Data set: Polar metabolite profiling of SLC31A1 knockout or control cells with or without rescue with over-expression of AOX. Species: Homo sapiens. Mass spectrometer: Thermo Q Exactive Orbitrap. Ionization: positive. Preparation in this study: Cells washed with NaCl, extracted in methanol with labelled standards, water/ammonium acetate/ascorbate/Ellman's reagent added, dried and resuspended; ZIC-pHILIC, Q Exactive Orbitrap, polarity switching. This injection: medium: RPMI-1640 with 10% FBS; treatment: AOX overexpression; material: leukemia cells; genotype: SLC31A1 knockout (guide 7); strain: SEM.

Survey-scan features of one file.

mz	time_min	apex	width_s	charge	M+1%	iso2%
375.052	8.88	1.0e5	10	-	-	-
255.109	8.88	9.5e4	15	-	-	-
158.045	8.88	9.1e4	15	-	-	-
532.089	8.90	3.7e5	12	-	-	-
144.982	8.90	3.4e5	130	-	-	-
394.077	8.90	3.1e5	21	-	-	-
405.099	8.90	2.9e5	25	-	-	-
147.069	8.90	2.8e5	13	-	-	-
72.081	8.90	2.4e5	15	-	-	-
276.998	8.90	2.3e5	19	-	-	-
246.108	8.90	2.2e5	46	-	-	-
274.092	8.90	2.1e5	18	-	-	-
292.103	8.90	2.1e5	100	-	-	-
112.039	8.90	1.8e5	21	-	-	-
370.051	8.90	1.7e5	13	-	-	-
531.092	8.90	1.3e5	25	-	-	-
98.984	8.90	1.2e5	7	-	-	-
394.144	8.90	1.2e5	36	-	-	-
308.097	8.90	1.1e5	33	-	-	-
311.051	8.90	1.0e5	9	-	-	-
474.080	8.90	9.5e4	13	-	-	-
393.081	8.90	9.0e4	10	-	-	-
401.068	8.90	8.7e4	48	-	-	-
267.061	8.90	8.1e4	10	-	-	-
147.081	8.93	3.0e5	15	-	-	-
403.083	8.93	1.8e5	37	-	-	-
337.086	8.93	1.7e5	21	-	-	-
399.249	8.93	1.0e5	13	-	-	-
331.065	8.93	1.0e5	33	-	-	-
366.101	8.93	9.1e4	28	-	-	-
250.105	8.93	7.3e4	15	-	-	-
428.138	8.95	2.7e5	39	-	-	-
339.070	8.95	2.4e5	42	-	-	-
446.085	8.95	2.0e5	10	-	-	-
327.070	8.95	1.8e5	15	-	-	-
122.096	8.95	1.7e5	205	-	-	-
270.054	8.95	1.5e5	28	-	-	-
743.085	8.95	1.4e5	22	-	-	-
398.015	8.95	1.1e5	22	-	-	-
693.130	8.95	1.1e5	24	-	-	-
346.087	8.95	9.7e4	10	-	-	-
395.026	8.95	8.8e4	13	-	-	-
363.091	8.98	3.4e5	30	-	-	-
408.112	8.98	2.6e5	36	-	-	-
385.134	8.98	1.6e5	25	-	-	-
434.096	8.98	1.6e5	22	-	-	-
73.789	8.98	1.4e5	9	-	-	-
351.042	8.98	1.3e5	36	-	-	-
178.123	8.98	1.2e5	12	-	-	-
200.056	9.00	1.9e5	22	-	-	-
321.079	9.00	1.7e5	27	-	-	-
381.113	9.00	1.6e5	28	-	-	-
848.126	9.00	1.6e5	12	-	-	-
85.052	9.00	1.2e5	12	-	-	-
417.067	9.00	9.1e4	25	-	-	-
200.068	9.00	8.5e4	9	-	-	-
130.089	9.03	2.7e5	12	-	-	-
380.117	9.03	2.1e5	47	-	-	-
102.128	9.03	2.0e5	25	-	-	-
363.113	9.03	1.4e5	34	-	-	-
429.059	9.03	1.1e5	27	-	-	-
219.048	9.03	1.1e5	9	-	-	-
433.330	9.03	8.6e4	10	-	-	-
452.102	9.03	8.5e4	50	-	-	-
225.039	9.03	8.2e4	16	-	-	-
80.049	9.03	7.6e4	9	-	-	-
252.071	9.03	6.7e4	12	-	-	-
124.063	9.05	1.4e5	37	-	-	-
686.092	9.05	1.1e5	9	-	-	-
382.133	9.05	9.8e4	28	-	-	-
271.043	9.05	9.4e4	19	-	-	-
177.066	9.05	8.7e4	28	-	-	-
165.113	9.05	8.2e4	42	-	-	-
361.075	9.05	7.7e4	12	-	-	-
121.069	9.05	7.2e4	10	-	-	-
74.024	9.08	3.3e5	10	-	-	-
525.156	9.08	2.9e5	9	-	-	-
134.058	9.08	2.9e5	9	-	-	-
88.039	9.08	2.8e5	10	-	-	-
157.061	9.08	2.7e5	13	-	-	-
420.124	9.08	2.2e5	18	-	-	-
281.061	9.08	2.0e5	40	-	-	-
543.168	9.08	1.8e5	9	-	-	-
301.114	9.08	1.6e5	9	-	-	-
492.114	9.08	1.5e5	13	-	-	-
569.144	9.08	1.1e5	24	-	-	-
457.129	9.08	1.1e5	9	-	-	-
216.050	9.08	9.2e4	22	-	-	-
395.128	9.08	8.9e4	39	-	-	-
449.068	9.08	8.2e4	30	-	-	-
431.057	9.08	8.0e4	15	-	-	-
173.092	9.08	7.2e4	25	-	-	-
346.063	9.10	3.2e5	13	-	-	-
369.053	9.10	2.6e5	25	-	-	-
289.054	9.10	2.0e5	37	-	-	-
265.111	9.10	1.8e5	34	-	-	-
231.061	9.10	1.8e5	13	-	-	-
254.087	9.10	1.6e5	9	-	-	-
309.092	9.10	1.3e5	12	-	-	-
317.047	9.10	1.2e5	25	-	-	-
343.113	9.10	1.1e5	30	-	-	-
407.128	9.10	9.6e4	25	-	-	-
387.090	9.10	7.2e4	16	-	-	-
364.097	9.13	2.9e5	27	-	-	-
127.039	9.13	2.3e5	13	-	-	-
415.097	9.13	1.3e5	30	-	-	-
253.092	9.13	1.2e5	13	-	-	-
460.054	9.13	1.2e5	31	-	-	-
400.097	9.13	1.0e5	13	-	-	-
279.058	9.13	7.0e4	13	-	-	-
414.123	9.15	1.3e5	45	-	-	-
318.092	9.15	1.0e5	15	-	-	-
259.042	9.15	9.2e4	7	-	-	-
133.076	9.15	8.8e4	13	-	-	-
480.115	9.15	8.2e4	7	-	-	-
340.086	9.17	3.3e5	16	-	-	-
295.113	9.17	3.2e5	50	-	-	-
238.092	9.17	2.6e5	22	-	-	-
386.118	9.17	2.2e5	15	-	-	-
155.045	9.17	1.9e5	19	-	-	-
277.074	9.17	1.7e5	15	-	-	-
90.091	9.17	1.6e5	42	-	-	-
272.088	9.17	1.6e5	19	-	-	-
473.118	9.17	1.4e5	13	-	-	-
360.139	9.17	1.3e5	25	-	-	-
329.047	9.17	1.2e5	33	-	-	-
267.097	9.17	1.2e5	9	-	-	-
345.079	9.17	1.2e5	43	-	-	-
318.080	9.17	1.1e5	15	-	-	-
241.082	9.17	1.1e5	22	-	-	-
389.070	9.17	1.0e5	19	-	-	-
301.066	9.17	1.0e5	7	-	-	-
274.080	9.17	1.0e5	19	-	-	-
346.112	9.17	1.0e5	18	-	-	-
448.119	9.17	8.9e4	36	-	-	-
486.145	9.17	8.1e4	7	-	-	-
279.090	9.17	8.0e4	9	-	-	-
227.103	9.17	7.8e4	22	-	-	-
262.103	9.17	7.4e4	6	-	-	-
360.091	9.17	7.2e4	10	-	-	-
328.076	9.17	7.2e4	12	-	-	-
323.144	9.17	6.9e4	10	-	-	-
304.102	9.17	6.6e4	12	-	-	-
323.107	9.20	3.7e5	18	-	-	-
410.128	9.20	3.5e5	33	-	-	-
224.077	9.20	3.1e5	12	-	-	-
172.060	9.20	2.9e5	24	-	-	-
144.066	9.20	2.9e5	16	-	-	-
316.063	9.20	2.4e5	18	-	-	-
363.052	9.20	2.3e5	15	-	-	-
407.080	9.20	2.0e5	25	-	-	-
345.042	9.20	1.8e5	16	-	-	-
432.123	9.20	1.5e5	15	-	-	-
449.089	9.20	1.4e5	40	-	-	-
216.087	9.20	8.1e4	63	-	-	-
358.097	9.20	7.9e4	13	-	-	-
211.071	9.20	7.4e4	13	-	-	-
140.034	9.20	5.4e4	6	-	-	-
164.055	9.22	3.4e5	15	-	-	-
421.107	9.22	1.1e5	45	-	-	-
480.133	9.22	6.5e4	28	-	-	-
87.044	9.25	3.4e5	13	-	-	-
361.182	9.25	2.4e5	15	-	-	-
113.107	9.25	2.1e5	92	-	-	-
190.082	9.25	1.2e5	34	-	-	-
128.071	9.25	5.5e4	28	-	-	-
347.095	9.27	2.3e5	42	-	-	-
88.112	9.27	1.9e5	31	-	-	-
197.092	9.27	1.4e5	42	-	-	-
101.060	9.27	1.2e5	36	-	-	-
96.044	9.27	9.6e4	93	-	-	-
144.138	9.27	8.7e4	352	-	-	-
180.087	9.30	1.8e5	27	-	-	-
507.113	9.30	1.2e5	9	-	-	-
449.103	9.30	9.9e4	30	-	-	-
266.134	9.30	9.9e4	25	-	-	-
528.156	9.30	9.3e4	15	-	-	-
202.119	9.30	7.1e4	27	-	-	-
412.041	9.30	7.1e4	9	-	-	-
542.136	9.30	5.3e4	10	-	-	-
494.150	9.32	1.5e5	9	-	-	-
530.171	9.32	8.7e4	13	-	-	-
451.119	9.32	6.9e4	16	-	-	-
244.165	9.32	5.8e4	9	-	-	-
537.042	9.35	2.0e5	31	-	-	-
153.071	9.35	1.9e5	12	-	-	-
232.093	9.35	1.2e5	21	-	-	-
556.148	9.35	9.9e4	15	-	-	-
192.024	9.35	9.5e4	7	-	-	-
512.124	9.35	9.3e4	9	-	-	-
150.076	9.35	9.1e4	15	-	-	-
311.108	9.35	9.0e4	36	-	-	-
510.144	9.35	8.6e4	6	-	-	-
107.065	9.35	7.5e4	18	-	-	-
452.321	9.35	5.9e4	7	-	-	-
130.054	9.37	3.4e5	13	-	-	-
130.090	9.37	2.0e5	10	-	-	-
100.087	9.37	1.9e5	21	-	-	-
85.028	9.37	1.6e5	15	-	-	-
130.012	9.37	1.3e5	12	-	-	-
509.113	9.37	1.3e5	12	-	-	-
317.082	9.37	1.2e5	7	-	-	-
131.056	9.37	1.1e5	12	-	-	-
602.155	9.37	9.6e4	7	-	-	-
85.052	9.37	9.4e4	10	-	-	-
130.058	9.37	9.1e4	9	-	-	-
127.050	9.37	6.9e4	21	-	-	-
161.165	9.37	6.3e4	9	-	-	-
75.031	9.37	6.2e4	10	-	-	-
470.149	9.37	5.9e4	7	-	-	-
238.045	9.40	1.7e5	7	-	-	-
177.090	9.40	1.5e5	12	-	-	-
89.055	9.40	1.3e5	12	-	-	-
476.113	9.40	9.9e4	7	-	-	-
198.053	9.40	9.7e4	6	-	-	-
80.049	9.40	9.7e4	18	-	-	-
365.069	9.40	9.0e4	22	-	-	-
237.108	9.40	8.6e4	12	-	-	-
146.165	9.40	8.3e4	31	-	-	-
167.154	9.40	6.8e4	408	-	-	-
358.071	9.40	6.8e4	9	-	-	-
590.157	9.40	6.8e4	7	-	-	-
531.156	9.40	6.6e4	10	-	-	-
482.149	9.40	5.9e4	9	-	-	-
132.056	9.40	5.4e4	10	-	-	-
124.999	9.42	2.7e5	7	-	-	-
475.047	9.42	1.9e5	10	-	-	-
205.191	9.42	7.8e4	10	-	-	-
371.040	9.42	7.7e4	10	-	-	-
332.144	9.42	6.0e4	15	-	-	-
438.094	9.45	1.6e5	31	-	-	-
280.136	9.45	9.3e4	123	-	-	-
574.159	9.45	8.8e4	18	-	-	-
86.096	9.47	2.4e5	7	-	-	-
516.152	9.47	1.9e5	13	-	-	-
399.128	9.47	1.4e5	15	-	-	-
436.107	9.47	1.4e5	12	-	-	-
401.069	9.47	1.1e5	37	-	-	-
538.137	9.47	1.0e5	15	-	-	-
151.097	9.47	1.0e5	515	-	-	-
115.123	9.47	8.4e4	154	-	-	-
389.120	9.50	2.7e5	9	-	-	-
399.249	9.50	1.2e5	33	-	-	-
395.159	9.50	9.3e4	15	-	-	-
393.289	9.50	6.6e4	16	-	-	-
427.104	9.52	3.5e5	10	1	19	-
222.029	9.52	3.5e5	13	-	-	-
247.166	9.52	1.1e5	103	-	-	-
178.123	9.52	1.1e5	81	-	-	-
309.226	9.52	7.8e4	58	-	-	-
70.065	9.52	5.1e4	10	-	-	-
242.126	9.55	3.0e5	12	-	-	-
80.973	9.55	2.3e5	10	-	-	-
173.201	9.55	2.2e5	537	-	-	-
321.053	9.55	1.3e5	13	-	-	-
433.330	9.55	9.1e4	513	-	-	-
526.140	9.55	7.1e4	10	-	-	-
504.159	9.55	7.1e4	6	-	-	-
138.091	9.55	6.0e4	7	-	-	-
71.073	9.57	2.1e5	13	-	-	-
871.193	9.57	1.3e5	10	-	-	-
76.458	9.57	1.3e5	9	-	-	-
95.060	9.57	1.3e5	24	-	-	-
76.458	9.57	7.8e4	10	-	-	-
470.112	9.57	6.4e4	19	-	-	-
166.026	9.60	3.0e5	15	-	-	-
428.092	9.60	1.0e5	21	-	-	-
92.046	9.60	1.0e5	10	-	-	-
298.096	9.60	1.0e5	16	-	-	-
425.043	9.60	6.9e4	13	-	-	-
71.072	9.60	6.4e4	18	-	-	-
463.088	9.62	2.2e5	15	-	-	-
321.044	9.62	1.8e5	15	-	-	-
306.075	9.62	1.2e5	13	-	-	-
345.104	9.62	9.5e4	13	-	-	-
261.071	9.62	7.5e4	22	-	-	-
375.149	9.62	6.6e4	16	-	-	-
154.044	9.62	4.8e4	13	-	-	-
184.101	9.65	1.8e5	10	-	-	-
263.049	9.65	1.4e5	33	-	-	-
162.055	9.65	7.9e4	52	-	-	-
461.358	9.65	7.0e4	52	-	-	-
303.101	9.65	6.6e4	15	-	-	-
114.091	9.67	3.2e5	46	-	-	-
184.142	9.67	3.2e5	18	-	-	-
378.067	9.67	1.9e5	12	-	-	-
543.026	9.67	1.2e5	9	-	-	-
186.053	9.67	1.0e5	16	-	-	-
429.124	9.67	8.1e4	15	-	-	-
355.066	9.67	5.4e4	9	-	-	-
140.011	9.69	1.6e5	13	-	-	-
356.086	9.69	1.2e5	9	-	-	-
530.054	9.69	8.6e4	12	-	-	-
167.069	9.69	6.5e4	9	-	-	-
161.165	9.69	6.4e4	62	-	-	-
150.055	9.69	5.5e4	16	-	-	-
158.165	9.69	5.2e4	19	-	-	-
158.154	9.72	3.1e5	195	-	-	-
195.003	9.72	1.9e5	9	-	-	-
340.027	9.72	1.5e5	25	-	-	-
132.121	9.72	9.8e4	27	-	-	-
127.050	9.72	9.7e4	42	-	-	-
336.139	9.72	8.7e4	9	-	-	-
202.119	9.72	8.2e4	12	-	-	-
159.186	9.72	7.9e4	13	-	-	-
315.080	9.72	7.4e4	36	-	-	-
232.093	9.72	5.8e4	15	-	-	-
332.145	9.72	5.1e4	9	-	-	-
172.072	9.74	2.4e5	28	-	-	-
376.134	9.74	1.1e5	98	-	-	-
218.066	9.74	7.1e4	16	-	-	-
576.175	9.74	6.7e4	18	-	-	-
429.058	9.74	6.6e4	18	-	-	-
264.090	9.74	6.2e4	13	-	-	-
150.027	9.74	5.7e4	53	-	-	-
444.378	9.74	5.4e4	12	-	-	-
262.103	9.74	4.5e4	10	-	-	-
113.071	9.74	4.0e4	12	-	-	-
932.096	9.77	1.5e5	13	1	53	-
311.108	9.77	1.4e5	21	-	-	-
190.108	9.77	1.2e5	372	-	-	-
422.140	9.77	1.2e5	53	-	-	-
277.055	9.77	1.2e5	25	-	-	-
414.123	9.77	1.1e5	87	-	-	-
295.084	9.77	1.1e5	13	-	-	-
161.129	9.77	9.0e4	15	-	-	-
262.092	9.77	8.3e4	33	-	-	-
238.092	9.77	7.8e4	24	-	-	-
250.998	9.77	7.7e4	12	-	-	-
531.157	9.77	7.3e4	47	-	-	-
403.144	9.77	6.6e4	9	-	-	-
332.097	9.77	6.5e4	24	-	-	-
194.045	9.79	1.0e5	12	-	-	-
357.081	9.79	1.0e5	80	-	-	-
224.077	9.79	9.1e4	71	-	-	-
574.159	9.79	8.2e4	27	-	-	-
139.087	9.79	7.5e4	36	-	-	-
168.065	9.79	7.4e4	37	-	-	-
362.107	9.79	6.5e4	35	-	-	-
212.056	9.82	2.6e5	16	-	-	-
465.991	9.82	1.2e5	12	-	-	-
600.049	9.82	9.3e4	12	-	-	-
140.034	9.82	6.5e4	15	-	-	-
183.077	9.82	6.3e4	16	-	-	-
244.092	9.82	4.8e4	12	-	-	-
368.117	9.84	1.7e5	45	-	-	-
166.062	9.84	1.5e5	25	-	-	-
877.041	9.84	1.4e5	12	-	-	-
166.129	9.84	1.3e5	19	-	-	-
97.028	9.84	1.0e5	16	-	-	-
425.128	9.84	7.4e4	16	-	-	-
192.070	9.84	7.1e4	31	-	-	-
538.140	9.84	5.0e4	9	-	-	-
386.129	9.84	4.4e4	18	-	-	-
273.119	9.87	2.7e5	36	-	-	-
347.096	9.87	2.2e5	12	-	-	-
642.029	9.87	1.9e5	13	1	27	-
276.118	9.87	1.6e5	16	-	-	-
509.042	9.87	1.2e5	13	-	-	-
450.004	9.87	1.2e5	18	-	-	-
74.023	9.87	9.2e4	21	-	-	-
423.124	9.87	6.5e4	83	-	-	-
234.097	9.87	4.9e4	7	-	-	-
97.027	9.87	4.5e4	13	-	-	-
245.113	9.89	3.5e5	13	-	-	-
348.069	9.89	3.4e5	27	-	-	-
325.042	9.89	3.2e5	12	-	-	-
72.044	9.89	1.7e5	12	-	-	-
315.058	9.89	1.6e5	10	-	-	-
128.143	9.89	1.4e5	148	-	-	-
602.156	9.89	1.4e5	31	-	-	-
773.144	9.89	1.3e5	7	-	-	-
205.082	9.89	1.0e5	24	-	-	-
352.123	9.89	7.9e4	25	-	-	-
165.114	9.89	7.8e4	98	-	-	-
195.088	9.89	7.6e4	18	-	-	-
331.002	9.89	7.1e4	15	-	-	-
235.056	9.89	6.6e4	16	-	-	-
512.160	9.89	6.2e4	21	-	-	-
593.099	9.89	5.9e4	15	-	-	-
141.139	9.89	5.8e4	320	-	-	-
138.091	9.89	5.4e4	18	-	-	-
212.043	9.89	5.2e4	9	-	-	-
238.082	9.89	3.8e4	12	-	-	-
260.076	9.92	3.6e5	36	-	-	-
472.129	9.92	2.7e5	126	1	21	-
625.111	9.92	2.3e5	15	-	-	-
451.119	9.92	2.2e5	26	1	21	-
167.068	9.92	2.0e5	18	-	-	-
392.118	9.92	1.5e5	34	-	-	-
277.150	9.92	1.5e5	13	-	-	-
506.013	9.92	1.3e5	24	-	-	-
405.008	9.92	9.9e4	10	-	-	-
296.131	9.92	9.2e4	119	-	-	-
489.114	9.92	7.7e4	10	-	-	-
422.035	9.92	6.5e4	9	-	-	-
194.085	9.92	5.3e4	28	-	-	-
138.055	9.94	2.9e5	16	-	-	-
630.067	9.94	1.8e5	15	-	-	-
351.091	9.94	7.1e4	38	-	-	-
